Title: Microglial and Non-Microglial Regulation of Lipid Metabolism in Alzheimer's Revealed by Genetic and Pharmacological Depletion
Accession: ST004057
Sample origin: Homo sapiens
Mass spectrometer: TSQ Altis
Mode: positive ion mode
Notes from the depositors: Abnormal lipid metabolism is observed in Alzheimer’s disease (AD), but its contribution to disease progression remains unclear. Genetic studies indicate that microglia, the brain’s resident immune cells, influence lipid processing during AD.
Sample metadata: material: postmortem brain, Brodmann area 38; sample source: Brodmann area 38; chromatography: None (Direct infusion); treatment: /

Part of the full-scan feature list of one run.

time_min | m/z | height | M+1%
0.59 | 355.1 | 1.9e5 | -
0.59 | 343.1 | 1.7e5 | 35
0.59 | 331.1 | 1.7e5 | -
0.59 | 483.2 | 1.5e5 | -
0.60 | 307.1 | 8.8e5 | 14
0.60 | 241.0 | 4.3e5 | -
0.60 | 311.2 | 4.3e5 | 19
0.60 | 309.1 | 4.3e5 | 28
0.60 | 319.1 | 3.5e5 | 35
0.60 | 243.0 | 2.2e5 | -
0.60 | 212.1 | 2.0e5 | -
0.60 | 578.1 | 1.8e5 | -
0.60 | 574.0 | 1.5e5 | -
0.60 | 242.0 | 1.5e5 | -
0.60 | 240.1 | 1.5e5 | -
0.61 | 289.1 | 8.3e5 | -
0.61 | 273.1 | 8.1e5 | 17
0.61 | 541.1 | 2.3e5 | -
0.61 | 534.2 | 2.1e5 | -
0.61 | 496.3 | 1.4e5 | -
0.63 | 264.1 | 2.1e6 | 27
0.63 | 262.1 | 1.8e6 | -
0.63 | 223.1 | 8.4e5 | 7
0.63 | 221.0 | 5.6e5 | 24
0.63 | 257.1 | 5.3e5 | 6
0.63 | 219.1 | 4.4e5 | -
0.63 | 220.1 | 3.0e5 | -
0.63 | 519.3 | 2.9e5 | -
0.63 | 225.1 | 2.9e5 | -
0.63 | 561.3 | 2.4e5 | 49
0.63 | 218.1 | 2.3e5 | -
0.63 | 437.3 | 2.3e5 | -
0.63 | 571.5 | 1.4e5 | -
0.64 | 327.1 | 1.0e6 | 14
0.64 | 323.1 | 2.6e5 | 35
0.64 | 532.3 | 2.5e5 | -
0.64 | 325.1 | 2.2e5 | 31
0.64 | 524.3 | 1.7e5 | -
0.64 | 322.1 | 1.4e5 | -
0.65 | 305.1 | 1.1e6 | 9
